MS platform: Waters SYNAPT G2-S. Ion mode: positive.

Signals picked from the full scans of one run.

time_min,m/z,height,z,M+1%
12.19,675.518,5.1e2,1,46
12.19,898.778,4.8e2,-,-
12.19,663.459,4.7e2,1,61
12.19,897.745,4.3e2,-,-
12.19,665.385,3.1e2,-,-
12.19,739.569,2.8e2,-,-
12.19,150.113,2.6e2,-,-
12.21,691.488,1.2e3,1,34
12.21,844.683,4.9e2,-,-
12.21,782.589,4.8e2,-,-
12.21,593.418,4.8e2,-,-
12.21,670.560,4.5e2,-,-
12.21,552.635,4.2e2,-,-
12.21,814.591,3.8e2,-,-
12.21,788.595,2.8e2,-,-
12.21,815.712,2.7e2,-,-
12.21,771.605,2.6e2,-,-
12.23,255.065,6.2e2,-,-
12.23,855.734,4.4e2,-,-
12.23,539.355,3.4e2,-,-
12.23,842.667,3.1e2,-,-
12.25,808.744,5.3e2,-,-
12.25,920.716,3.9e2,-,-
12.25,512.379,3.8e2,-,-
12.25,598.627,3.5e2,-,-
12.25,701.530,3.1e2,-,-
12.25,557.404,3.1e2,-,-
12.25,735.536,2.6e2,-,-
12.26,859.709,5.8e2,-,-
12.26,801.691,5.3e2,-,-
12.26,700.518,3.2e2,-,-
12.26,868.677,2.6e2,-,-
12.28,751.561,6.8e2,-,-
12.28,783.590,4.8e2,-,-
12.28,745.594,4.0e2,1,59
12.28,177.112,3.6e2,-,-
12.28,689.472,3.0e2,-,-
12.28,740.640,3.0e2,-,-
12.28,891.675,2.8e2,-,-
12.30,430.388,4.6e2,-,-
